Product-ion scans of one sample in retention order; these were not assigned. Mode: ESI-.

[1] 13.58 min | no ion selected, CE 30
59.0127 / 100, 79.9517 / 12, 96.9696 / 16, 102.9576 / 28, 112.9901 / 40, 130.9439 / 16, 141.0143 / 24, 248.9634 / 16,
341.0961 / 20, 473.1592 / 20

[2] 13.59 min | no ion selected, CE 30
59.0136 / 92, 73.0277 / 26, 96.9579 / 74, 102.9599 / 32, 112.9842 / 100, 126.9984 / 26, 141.0198 / 35, 209.0826 / 37,
341.1195 / 32, 473.1654 / 42

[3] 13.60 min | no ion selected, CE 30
59.0138 / 86, 79.9571 / 9, 96.9591 / 97, 102.9595 / 28, 104.9501 / 12, 112.9837 / 72, 126.9952 / 9, 141.0254 / 9,
209.0823 / 100, 473.1563 / 12

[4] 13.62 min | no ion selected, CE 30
59.0124 / 28, 96.9610 / 100, 98.9531 / 10, 102.9580 / 12, 112.9870 / 28, 141.0101 / 12, 209.0882 / 78, 210.0800 / 9,
277.0765 / 9, 341.1140 / 9

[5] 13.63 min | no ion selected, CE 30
59.0140 / 50, 79.9511 / 7, 96.9602 / 100, 102.9565 / 10, 112.9865 / 30, 127.0021 / 11, 209.0849 / 54, 277.0741 / 7,
341.1250 / 7, 342.1208 / 9

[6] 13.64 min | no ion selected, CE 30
59.0134 / 94, 96.9609 / 100, 102.9521 / 38, 112.9853 / 56, 126.9977 / 21, 141.0158 / 19, 156.0990 / 19, 209.0851 / 72,
277.0641 / 16, 341.1182 / 19

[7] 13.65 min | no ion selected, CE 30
59.0130 / 100, 94.9237 / 24, 96.9631 / 81, 102.9591 / 19, 112.9874 / 52, 127.0075 / 26, 141.0209 / 33, 156.1025 / 24,
209.0849 / 57, 341.1290 / 19

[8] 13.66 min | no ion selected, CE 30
59.0136 / 100, 96.9638 / 46, 102.9564 / 31, 112.9852 / 75, 126.9990 / 56, 141.0203 / 31, 146.9878 / 25, 156.0974 / 25,
209.0836 / 38, 341.1006 / 56

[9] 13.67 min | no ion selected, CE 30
59.0145 / 100, 96.9597 / 17, 102.9575 / 29, 112.9842 / 69, 127.0063 / 26, 128.9647 / 22, 129.9734 / 21, 141.0176 / 17,
156.1027 / 22, 341.1079 / 24

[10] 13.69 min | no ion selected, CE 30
59.0128 / 100, 68.9934 / 21, 102.9523 / 38, 112.9855 / 71, 126.9990 / 29, 129.9748 / 12, 141.0156 / 26, 179.0726 / 12,
184.0843 / 21, 341.1194 / 38

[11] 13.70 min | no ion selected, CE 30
59.0138 / 100, 92.9328 / 15, 102.9557 / 31, 112.9883 / 93, 126.9976 / 27, 129.9736 / 19, 156.1048 / 15, 316.9474 / 15,
341.1160 / 31, 473.1600 / 12

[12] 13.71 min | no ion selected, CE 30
59.0128 / 100, 68.9912 / 22, 102.9553 / 22, 112.9866 / 78, 119.0400 / 20, 184.1115 / 14, 187.1345 / 40, 245.0917 / 18,
255.1173 / 18, 341.1085 / 29

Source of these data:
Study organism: Drosophila melanogaster
MS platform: Waters Xevo QTofMS
Sample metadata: organism: Drosophila melanogaster; sex: male; age: 7 days; genotype: wild-type; strain: w1118
Data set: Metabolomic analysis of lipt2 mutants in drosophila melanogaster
